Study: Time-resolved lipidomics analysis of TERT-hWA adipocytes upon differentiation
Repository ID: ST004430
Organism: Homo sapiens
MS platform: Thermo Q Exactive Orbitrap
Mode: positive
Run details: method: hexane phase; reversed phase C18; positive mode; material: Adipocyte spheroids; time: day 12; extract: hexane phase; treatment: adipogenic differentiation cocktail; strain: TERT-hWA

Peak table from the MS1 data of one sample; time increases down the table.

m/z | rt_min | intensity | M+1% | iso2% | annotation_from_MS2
846.751 | 18.09 | 1.6e7 | 58 | 19 | C53H100NO6+
842.723 | 18.09 | 6.3e6 | 58 | - | TG 50:5, C53H92O6 [M+NH4]+
902.816 | 18.09 | 3.0e6 | 64 | 22 |
891.666 | 18.09 | 1.9e6 | 57 | 17 |
832.738 | 18.09 | 1.7e6 | 56 | - |
888.801 | 18.09 | 1.6e6 | 67 | 17 |
874.787 | 18.09 | 1.2e6 | 63 | - |
860.773 | 18.09 | 7.0e5 | 58 | - |
959.650 | 18.09 | 6.4e5 | 52 | - |
934.811 | 18.09 | 5.2e5 | 44 | - |
881.633 | 18.09 | 4.7e5 | 75 | - |
818.804 | 18.13 | 2.8e6 | 50 | - |
547.472 | 18.13 | 2.4e6 | 48 | - | C35H63O4+
818.788 | 18.13 | 1.8e6 | - | - |
818.620 | 18.13 | 9.0e5 | 56 | - |
801.694 | 18.13 | 5.0e5 | 62 | - |
982.726 | 18.22 | 5.6e5 | 81 | - |
792.708 | 18.27 | 3.9e8 | 54 | 16 |
822.741 | 18.27 | 2.7e6 | 19 | - |
876.801 | 18.27 | 2.5e6 | 64 | 19 |
521.457 | 18.27 | 1.7e6 | 35 | - | C33H61O4+
865.647 | 18.27 | 1.5e6 | 69 | 17 |
354.285 | 18.27 | 6.3e5 | 22 | 17 | C17H40NO6+
775.682 | 18.27 | 6.2e5 | 49 | 25 | C49H90O6 [M+H]+
1001.625 | 18.27 | 4.7e5 | 36 | - |
797.662 | 18.31 | 2.5e7 | 55 | 15 | C49H90O6 [M+Na]+
813.636 | 18.31 | 4.0e6 | 53 | 23 |
792.769 | 18.31 | 1.8e6 | 54 | - |
862.785 | 18.31 | 1.4e6 | 57 | 15 |
519.441 | 18.31 | 1.1e6 | 38 | - | C33H59O4+
549.487 | 18.31 | 9.6e5 | 40 | - |
792.807 | 18.31 | 8.9e5 | 48 | - |
855.621 | 18.31 | 4.9e5 | 55 | 44 |
933.636 | 18.31 | 4.5e5 | 48 | - |
766.693 | 18.36 | 6.8e7 | 51 | 14 | TG 44:1, C47H88O6 [M+NH4]+
844.738 | 18.36 | 3.4e7 | 59 | - | TG 50:4, C53H94O6 [M+NH4]+
868.738 | 18.36 | 1.3e7 | 61 | - |
850.783 | 18.36 | 6.3e5 | 64 | 22 |
771.648 | 18.40 | 6.5e6 | 50 | 14 | C47H88O6 [M+Na]+
873.694 | 18.40 | 1.2e6 | 65 | - |
740.677 | 18.45 | 4.2e6 | 51 | 12 |
787.622 | 18.45 | 1.0e6 | 51 | 17 |
745.632 | 18.49 | 6.2e5 | 53 | 15 |
920.770 | 18.54 | 3.1e6 | 64 | - |
925.724 | 18.54 | 6.6e5 | 61 | - |
865.668 | 18.58 | 1.1e6 | 61 | - |
832.739 | 18.63 | 8.9e6 | 56 | 19 |
849.694 | 18.63 | 4.4e6 | 60 | - | C53H94NaO6+
837.694 | 18.63 | 2.1e6 | 59 | 17 |
894.754 | 18.68 | 2.0e7 | 64 | - |
899.709 | 18.68 | 5.3e6 | 65 | - | C57H96O6 [M+Na]+
915.683 | 18.72 | 1.7e6 | 61 | - |
806.724 | 18.76 | 1.2e7 | 56 | 16 | TG 47:2, C50H92O6 [M+NH4]+
811.679 | 18.81 | 3.6e6 | 56 | 17 | C50H92O6 [M+Na]+
329.005 | 18.81 | 1.2e6 | - | - |
827.653 | 18.81 | 8.1e5 | 53 | 20 | C50H92KO6+
1072.739 | 18.86 | 1.6e6 | 84 | 33 |
891.683 | 18.86 | 7.2e5 | - | - |
436.342 | 18.86 | 6.2e5 | - | - | C26H46NO4+
922.785 | 18.90 | 3.9e6 | 65 | - | TG 56:7, C59H100O6 [M+NH4]+
780.708 | 18.90 | 2.2e6 | 57 | 15 | TG 45:1, C48H90O6 [M+NH4]+
927.740 | 18.90 | 1.4e6 | 57 | 22 | C59H100O6 [M+Na]+
413.266 | 18.90 | 1.1e6 | 27 | - |
430.914 | 18.90 | 9.9e5 | - | - |
301.141 | 18.90 | 7.9e5 | 16 | - |
785.663 | 18.90 | 7.8e5 | 50 | 14 |
294.939 | 18.90 | 6.6e5 | - | - |
352.897 | 18.90 | 6.2e5 | - | - |
498.901 | 18.90 | 6.1e5 | - | - |
420.885 | 18.90 | 5.6e5 | - | - |
943.715 | 18.90 | 4.6e5 | 56 | - |
858.754 | 18.95 | 1.2e6 | 61 | - | TG 51:4, C54H96O6 [M+NH4]+
362.926 | 18.95 | 1.1e6 | - | - |
917.700 | 18.99 | 1.1e6 | 58 | - |
901.725 | 19.03 | 3.6e6 | 61 | 20 |
925.802 | 19.03 | 8.9e5 | 35 | - |
884.772 | 19.03 | 6.0e5 | 56 | - | TG 53:5, C56H98O6 [M+NH4]+
896.769 | 19.08 | 3.4e7 | 63 | 23 |
851.708 | 19.08 | 2.8e7 | 59 | 18 | C53H96O6 [M+Na]+
867.682 | 19.08 | 4.5e6 | 62 | 22 |
875.709 | 19.08 | 2.7e6 | 65 | - |
860.767 | 19.08 | 1.6e6 | 59 | - |
902.815 | 19.08 | 1.4e6 | 59 | - | C57H108NO6+
888.802 | 19.08 | 7.7e5 | 57 | - |
846.755 | 19.12 | 4.1e8 | 59 | 18 | TG 50:3, C53H96O6 [M+NH4]+
870.753 | 19.12 | 3.5e7 | 60 | - |
874.783 | 19.12 | 1.3e7 | 61 | 19 |
930.847 | 19.12 | 2.8e6 | 66 | 21 |
919.696 | 19.12 | 1.9e6 | 61 | 20 |
916.833 | 19.12 | 1.6e6 | 68 | 20 |
948.800 | 19.12 | 5.2e5 | 68 | 78 |
909.668 | 19.12 | 5.0e5 | - | - |
987.680 | 19.12 | 4.9e5 | 65 | - |
1055.672 | 19.12 | 4.5e5 | 55 | - |
846.688 | 19.17 | 2.3e6 | 61 | 22 |
575.503 | 19.17 | 1.6e6 | 42 | - |
1130.817 | 19.17 | 7.1e5 | 71 | - |
850.771 | 19.26 | 3.1e6 | - | - |
961.662 | 19.26 | 5.8e5 | 65 | - |
820.739 | 19.30 | 1.1e9 | 56 | 17 | TG 48:2, C51H94O6 [M+NH4]+
825.693 | 19.30 | 3.3e7 | 56 | 17 | C51H94O6 [M+Na]+
904.831 | 19.30 | 4.1e6 | 65 | 18 |
841.667 | 19.30 | 3.8e6 | 61 | 23 |
547.472 | 19.30 | 3.7e6 | 39 | - | C35H63O4+
893.680 | 19.30 | 3.4e6 | 51 | 18 |
890.818 | 19.30 | 2.4e6 | 61 | 19 |
877.802 | 19.30 | 1.1e6 | - | - |
883.655 | 19.30 | 6.2e5 | - | - |
549.488 | 19.35 | 5.9e6 | 51 | 7 | C35H65O4+
820.804 | 19.35 | 3.7e6 | 55 | - |
820.844 | 19.35 | 2.4e6 | 49 | - |
803.712 | 19.35 | 1.4e6 | 52 | 41 | C51H94O6 [M+H]+
820.866 | 19.35 | 1.3e6 | - | - |
872.769 | 19.39 | 2.5e7 | 59 | - |
1029.660 | 19.39 | 4.7e5 | - | - |
523.472 | 19.44 | 1.0e6 | 44 | - |
795.667 | 19.44 | 7.2e5 | - | - |
851.781 | 19.44 | 6.5e5 | - | - |
884.653 | 19.44 | 4.8e5 | - | - |
794.724 | 19.48 | 2.7e8 | 55 | 16 |
521.457 | 19.48 | 1.8e6 | 33 | - | C33H61O4+
799.679 | 19.52 | 1.2e7 | 58 | 16 |
815.653 | 19.52 | 1.7e6 | 48 | - |
878.816 | 19.52 | 1.5e6 | 57 | 24 | C55H108NO6+
794.784 | 19.52 | 9.1e5 | - | - |
864.803 | 19.52 | 8.7e5 | 57 | - |
846.838 | 19.52 | 6.7e5 | - | - |
948.803 | 19.52 | 6.3e5 | 79 | - |
768.708 | 19.57 | 2.1e7 | 53 | 15 |
860.769 | 19.66 | 9.2e6 | 63 | 24 | TG 51:3, C54H98O6 [M+NH4]+
852.712 | 19.66 | 4.7e6 | - | - |
773.664 | 19.66 | 1.5e6 | 63 | 15 |
922.785 | 19.70 | 6.2e6 | 66 | - |
867.684 | 19.70 | 1.4e6 | - | - |
865.725 | 19.70 | 1.1e6 | 59 | 16 |
927.740 | 19.75 | 8.2e5 | 61 | - |
834.755 | 19.84 | 2.8e7 | 57 | 18 | TG 49:2, C52H96O6 [M+NH4]+
898.785 | 19.84 | 1.6e7 | 63 | - |
839.710 | 19.84 | 4.5e6 | 60 | 20 |
903.741 | 19.84 | 2.9e6 | 61 | - |
863.788 | 19.84 | 1.1e6 | - | - |
855.684 | 19.84 | 1.1e6 | 51 | 22 |
430.914 | 19.88 | 9.0e5 | - | - |
919.715 | 19.88 | 7.2e5 | 67 | - |
294.939 | 19.88 | 6.6e5 | - | - |
420.885 | 19.88 | 5.1e5 | - | - |
797.665 | 19.88 | 4.5e5 | 51 | - |
950.816 | 19.93 | 1.2e6 | 70 | - | TG 58:7, C61H104O6 [M+NH4]+
413.266 | 19.93 | 7.5e5 | 27 | - |
893.700 | 19.93 | 7.4e5 | - | - |
901.727 | 19.93 | 6.0e5 | 59 | - | C57H98O6 [M+Na]+
301.141 | 19.93 | 5.9e5 | 18 | - |
498.901 | 19.93 | 5.8e5 | - | - |
436.342 | 19.93 | 4.5e5 | 31 | - |
877.725 | 19.97 | 3.1e6 | 59 | - |
813.694 | 19.97 | 2.0e6 | 58 | 14 |
362.926 | 19.97 | 1.1e6 | - | - |
352.897 | 19.97 | 5.1e5 | - | - |
808.739 | 20.02 | 9.7e6 | 55 | 16 |
929.755 | 20.06 | 1.7e6 | 65 | 22 | C59H102NaO6+
912.801 | 20.06 | 4.8e5 | 71 | - |
879.740 | 20.10 | 2.1e7 | 61 | 20 |
924.800 | 20.10 | 1.2e7 | 64 | 25 |
902.814 | 20.10 | 7.8e6 | 64 | 23 | C57H108NO6+
895.714 | 20.10 | 3.6e6 | 59 | 23 |
888.799 | 20.10 | 1.1e6 | - | - |
944.863 | 20.10 | 9.3e5 | 75 | 25 |
874.856 | 20.10 | 9.0e5 | 61 | - |
930.848 | 20.10 | 7.8e5 | 79 | - |
916.831 | 20.10 | 5.6e5 | 58 | - |
874.785 | 20.15 | 2.2e8 | 61 | 20 |
958.878 | 20.15 | 2.0e6 | 61 | 20 |
947.728 | 20.15 | 1.1e6 | 54 | 24 |
782.724 | 20.15 | 8.3e5 | 54 | - | TG 45:0, C48H92O6 [M+NH4]+
886.784 | 20.19 | 1.3e6 | 72 | - | TG 53:4, C56H100O6 [M+NH4]+
905.754 | 20.19 | 6.8e5 | - | - |
853.724 | 20.28 | 3.1e7 | 57 | 19 | C53H98O6 [M+Na]+
900.800 | 20.28 | 1.1e7 | 58 | - |
869.697 | 20.28 | 3.9e6 | 58 | 23 |
848.771 | 20.33 | 8.8e8 | 59 | 18 | TG 50:2, C53H98O6 [M+NH4]+
932.863 | 20.33 | 4.0e6 | 68 | 21 |
921.711 | 20.33 | 2.9e6 | 61 | 18 |
575.503 | 20.33 | 2.9e6 | 39 | - |
905.834 | 20.33 | 1.2e6 | - | - |
831.746 | 20.33 | 1.1e6 | 60 | 36 | C53H99O6+
848.474 | 20.33 | 5.6e5 | 75 | 33 |
918.848 | 20.37 | 2.1e6 | 77 | 24 |
577.519 | 20.37 | 1.8e6 | 47 | 11 | C37H69O4+
848.637 | 20.37 | 8.2e5 | 79 | - |
849.046 | 20.37 | 7.9e5 | 48 | - |
848.614 | 20.37 | 6.5e5 | - | - |
989.701 | 20.37 | 6.0e5 | 47 | - |
911.681 | 20.37 | 5.8e5 | 68 | 52 |
1057.690 | 20.37 | 5.1e5 | 62 | - |
829.799 | 20.46 | 4.3e7 | 58 | 16 |
828.792 | 20.46 | 3.0e6 | - | - |
857.828 | 20.46 | 6.4e5 | 52 | - |
822.755 | 20.55 | 5.5e8 | 56 | 17 | TG 48:1, C51H96O6 [M+NH4]+
549.488 | 20.55 | 5.3e6 | 40 | - | C35H65O4+
895.695 | 20.55 | 2.2e6 | 57 | 18 |
892.831 | 20.55 | 1.6e6 | 60 | 21 |
551.504 | 20.55 | 1.4e6 | 48 | 9 |
879.816 | 20.55 | 8.2e5 | - | - |
963.681 | 20.55 | 5.5e5 | 46 | - |
827.710 | 20.59 | 2.3e7 | 57 | 17 | C51H96O6 [M+Na]+
906.848 | 20.59 | 2.7e6 | 64 | 22 |
843.683 | 20.59 | 2.5e6 | 61 | 27 |
822.820 | 20.59 | 1.9e6 | 57 | - |
805.728 | 20.59 | 7.2e5 | 67 | 36 |
885.666 | 20.59 | 4.8e5 | 50 | 49 |
888.801 | 20.68 | 4.1e6 | 64 | - | TG 53:3, C56H102O6 [M+NH4]+
952.831 | 20.68 | 7.0e5 | 72 | - | C61H110NO6+
796.740 | 20.72 | 6.6e7 | 54 | 15 | TG 46:0, C49H94O6 [M+NH4]+
523.472 | 20.72 | 9.6e5 | 47 | - | C33H63O4+
880.831 | 20.72 | 6.4e5 | 44 | 20 |
801.695 | 20.77 | 5.8e6 | 52 | 16 | C49H94O6 [M+Na]+
817.669 | 20.77 | 7.2e5 | 55 | 21 |
926.817 | 20.81 | 5.1e6 | 66 | - | TG 56:5, C59H104O6 [M+NH4]+
806.761 | 20.81 | 6.5e5 | 56 | - | C51H96O5 [M+NH4]+
862.785 | 20.86 | 1.5e7 | 57 | 21 |
931.772 | 20.86 | 7.6e5 | 66 | - | C59H104O6 [M+Na]+
867.740 | 20.90 | 2.1e6 | 63 | 21 |
811.758 | 20.95 | 9.1e5 | 29 | - |
825.695 | 20.99 | 1.7e6 | 58 | - |
905.757 | 20.99 | 1.1e6 | 60 | - |
851.712 | 20.99 | 5.1e5 | 63 | - |
836.770 | 21.04 | 8.5e6 | 59 | 18 | TG 49:1, C52H98O6 [M+NH4]+
841.725 | 21.04 | 1.7e6 | 60 | 18 | C52H98O6 [M+Na]+
902.816 | 21.12 | 5.5e7 | 63 | 23 | TG 54:3, C57H104O6 [M+NH4]+
907.771 | 21.12 | 1.1e7 | 62 | 21 | C57H104O6 [M+Na]+
930.846 | 21.12 | 2.6e6 | 58 | - |
923.746 | 21.12 | 2.1e6 | 62 | 27 |
986.911 | 21.12 | 4.7e5 | 86 | 31 |
914.816 | 21.17 | 4.7e5 | 68 | - |
928.832 | 21.21 | 2.3e6 | 58 | - | TG 56:4, C59H106O6 [M+NH4]+
810.755 | 21.26 | 1.6e6 | - | - |
905.832 | 21.30 | 5.1e6 | 32 | - | C56H109N2O6+
876.802 | 21.35 | 2.9e8 | 60 | 20 | TG 52:2, C55H102O6 [M+NH4]+
881.756 | 21.35 | 2.5e7 | 62 | 19 | C55H102O6 [M+Na]+
897.730 | 21.35 | 3.4e6 | 64 | 27 |
960.895 | 21.35 | 2.2e6 | 65 | 23 |
949.743 | 21.35 | 1.3e6 | 62 | 25 |
946.879 | 21.35 | 1.2e6 | 70 | 25 |
933.865 | 21.35 | 8.0e5 | - | - |
603.535 | 21.35 | 7.1e5 | 48 | - | C39H71O4+
918.847 | 21.35 | 6.4e5 | 69 | - |
954.848 | 21.48 | 6.4e5 | 65 | - | C61H112NO6+
577.519 | 21.52 | 1.9e6 | 42 | 11 | C37H69O4+
850.787 | 21.57 | 2.5e8 | 59 | 18 |
934.879 | 21.57 | 2.1e6 | 67 | 22 |
923.728 | 21.57 | 1.3e6 | 69 | 21 |
920.864 | 21.57 | 1.1e6 | 60 | 22 |
892.829 | 21.57 | 8.2e5 | 54 | - |
907.846 | 21.57 | 6.6e5 | - | - |
855.741 | 21.61 | 2.2e7 | 58 | 18 |
871.715 | 21.66 | 3.2e6 | 55 | 24 |
916.832 | 21.66 | 9.0e5 | 71 | - | TG 55:3, C58H106O6 [M+NH4]+
864.801 | 21.75 | 3.3e6 | 60 | 22 | TG 51:1, C54H102O6 [M+NH4]+
394.353 | 21.75 | 5.3e5 | - | - | C21H48NO5+
890.816 | 21.79 | 2.5e6 | 64 | - | TG 53:2, C56H104O6 [M+NH4]+
251.186 | 21.79 | 8.3e5 | - | - | C12H27O5+
834.791 | 21.79 | 6.0e5 | 58 | - | C53H100O5 [M+NH4]+
824.771 | 21.83 | 7.7e7 | 57 | 17 |
829.726 | 21.83 | 1.3e7 | 55 | 17 |
551.504 | 21.83 | 1.3e6 | 39 | 8 |
908.863 | 21.83 | 7.8e5 | 57 | 23 |
894.847 | 21.83 | 4.7e5 | 54 | - | C56H112NO6+
845.700 | 21.88 | 2.1e6 | 57 | 22 |
838.786 | 21.97 | 1.2e6 | 60 | 17 | TG 49:0, C52H100O6 [M+NH4]+
930.849 | 22.06 | 5.2e6 | 67 | 25 |
935.804 | 22.06 | 1.4e6 | 66 | 22 |
956.865 | 22.10 | 7.7e5 | 64 | - | TG 58:4, C61H110O6 [M+NH4]+
869.756 | 22.10 | 5.0e5 | 62 | - | C54H102O6 [M+Na]+
869.700 | 22.10 | 4.5e5 | 57 | - | C53H98KO6+
436.343 | 22.10 | 4.5e5 | 31 | - | C26H46NO4+
925.763 | 22.19 | 5.9e5 | 61 | 28 |
909.789 | 22.24 | 3.9e6 | 62 | 20 | C57H106O6 [M+Na]+
904.834 | 22.28 | 1.7e7 | 64 | 24 | TG 54:2, C57H106O6 [M+NH4]+
430.914 | 22.28 | 1.0e6 | 8 | - |
498.902 | 22.28 | 6.5e5 | - | - |
369.352 | 22.37 | 5.5e7 | 30 | 4 | C27H45+
675.679 | 22.37 | 1.2e7 | 48 | 13 |
391.285 | 22.37 | 7.3e6 | 27 | - |
680.634 | 22.37 | 1.6e6 | 45 | 12 |
362.927 | 22.37 | 1.3e6 | - | - |
1026.997 | 22.37 | 1.1e6 | 75 | 35 |
294.939 | 22.37 | 7.8e5 | - | - |
674.673 | 22.37 | 7.2e5 | - | - |
419.316 | 22.37 | 7.1e5 | - | - | C26H43O4+
420.886 | 22.37 | 6.9e5 | - | - |
488.873 | 22.37 | 4.8e5 | - | - |
312.363 | 22.42 | 6.8e5 | - | - |
878.818 | 22.59 | 1.9e7 | 59 | 20 | TG 52:1, C55H104O6 [M+NH4]+
883.773 | 22.59 | 5.1e6 | 59 | 19 | C55H104O6 [M+Na]+
899.747 | 22.59 | 7.5e5 | 63 | 24 |
852.802 | 22.86 | 7.3e6 | 56 | 18 |
857.758 | 22.86 | 2.2e6 | 62 | 18 |
873.732 | 22.86 | 4.5e5 | 64 | 22 |
958.882 | 22.96 | 2.2e6 | 67 | 24 | TG 58:3, C61H112O6 [M+NH4]+
963.837 | 22.96 | 7.4e5 | 67 | 23 | C61H112NaO6+
932.866 | 23.14 | 3.3e6 | 64 | 23 | TG 56:2, C59H110O6 [M+NH4]+
937.822 | 23.14 | 1.1e6 | 65 | 21 | C59H110O6 [M+Na]+
906.850 | 23.55 | 1.5e6 | 61 | 22 | TG 54:1, C57H108O6 [M+NH4]+
911.806 | 23.55 | 5.3e5 | 63 | 19 |
986.913 | 23.78 | 1.1e6 | 68 | 24 | TG 60:3, C63H116O6 [M+NH4]+
880.834 | 23.87 | 5.7e5 | 64 | 20 | TG 52:0, C55H106O6 [M+NH4]+
965.852 | 23.96 | 6.9e5 | 70 | 24 | C61H114O6 [M+Na]+
960.897 | 24.00 | 2.1e6 | 67 | 25 | TG 58:2, C61H114O6 [M+NH4]+
934.881 | 24.37 | 1.1e6 | 67 | 23 | TG 56:1, C59H112O6 [M+NH4]+
988.929 | 24.86 | 4.8e5 | - | - | TG 60:2, C63H118O6 [M+NH4]+
962.913 | 25.26 | 6.0e5 | 68 | 23 | TG 58:1, C61H116O6 [M+NH4]+
549.508 | 27.03 | 1.9e6 | - | - |
327.078 | 27.03 | 9.2e5 | - | - |
351.244 | 27.03 | 8.1e5 | 19 | - |
384.773 | 27.03 | 5.5e5 | 54 | - |
526.362 | 27.07 | 7.1e5 | - | - |
369.126 | 27.07 | 5.4e5 | - | - |
313.144 | 27.20 | 2.4e6 | - | - | C19H20O4 [M+H]+
351.578 | 27.20 | 5.2e5 | - | - |
279.159 | 27.25 | 6.2e6 | - | - | C16H23O4+
371.316 | 27.25 | 6.8e5 | - | - | C22H43O4+
313.193 | 27.25 | 6.1e5 | 24 | - |
545.340 | 27.25 | 4.5e5 | - | - |
548.505 | 27.29 | 5.0e6 | - | - |
327.008 | 27.29 | 2.1e6 | - | - |
286.959 | 27.29 | 1.1e6 | - | - |
287.222 | 27.33 | 4.9e5 | 22 | - |
526.864 | 27.33 | 4.6e5 | 35 | - |
259.191 | 27.42 | 5.2e5 | - | - |
304.249 | 27.47 | 8.5e5 | - | - | C16H34NO4+
329.005 | 27.51 | 1.9e6 | - | - |
284.962 | 27.51 | 1.1e6 | - | - | C6H12Cl3O4P [M+H]+
280.163 | 27.78 | 1.1e6 | - | - |
271.146 | 27.78 | 4.6e5 | - | - |
314.147 | 27.82 | 5.1e5 | - | - |
492.406 | 27.82 | 4.9e5 | - | - | C30H54NO4+
331.003 | 28.53 | 6.6e5 | - | - |
438.380 | 30.84 | 5.1e5 | - | - | C23H52NO6+
414.270 | 31.72 | 7.4e5 | - | - |
413.267 | 32.30 | 2.8e6 | - | - |
553.460 | 32.30 | 7.2e5 | - | - |
383.205 | 32.30 | 5.0e5 | - | - |
569.434 | 32.30 | 4.7e5 | - | - |
301.141 | 32.52 | 2.0e6 | 19 | - |
335.126 | 32.52 | 8.2e5 | - | - |
420.886 | 32.57 | 9.4e5 | - | - |
352.898 | 32.57 | 8.6e5 | - | - |
340.929 | 32.57 | 5.2e5 | - | - |
326.378 | 32.57 | 5.0e5 | 27 | - |
273.168 | 32.61 | 9.5e5 | 12 | - |
488.873 | 32.61 | 8.0e5 | 8 | 30 |
556.861 | 32.61 | 6.8e5 | - | - |
624.848 | 32.61 | 5.3e5 | - | - |
255.059 | 32.61 | 4.5e5 | - | - |
692.836 | 32.61 | 4.4e5 | - | - |
362.927 | 32.66 | 1.7e7 | 5 | 2 |
430.914 | 32.66 | 1.6e7 | 6 | 3 |
498.902 | 32.66 | 1.2e7 | 8 | 3 |
566.889 | 32.66 | 8.7e6 | 10 | 3 |
294.939 | 32.66 | 8.2e6 | 5 | - |
634.877 | 32.66 | 6.9e6 | 10 | 3 |
702.864 | 32.66 | 5.4e6 | 10 | - |
770.852 | 32.66 | 4.5e6 | 12 | - |
838.839 | 32.66 | 3.4e6 | 13 | - |
906.827 | 32.66 | 2.4e6 | 16 | 4 |
974.814 | 32.66 | 1.9e6 | 15 | - |
804.845 | 32.66 | 1.4e6 | 12 | - |
1042.802 | 32.66 | 1.3e6 | - | - |
736.858 | 32.66 | 1.2e6 | - | - |
668.871 | 32.66 | 1.1e6 | - | - |
1110.790 | 32.66 | 9.0e5 | 20 | - |
872.833 | 32.66 | 8.8e5 | - | - |
446.888 | 32.66 | 8.5e5 | - | - |
378.901 | 32.66 | 8.2e5 | - | - |
940.820 | 32.66 | 7.6e5 | - | - |
514.876 | 32.66 | 6.2e5 | - | - |
1178.778 | 32.66 | 5.4e5 | - | - |
310.913 | 32.66 | 5.3e5 | - | - |
600.883 | 32.66 | 4.9e5 | - | - |
582.863 | 32.66 | 4.8e5 | - | - |
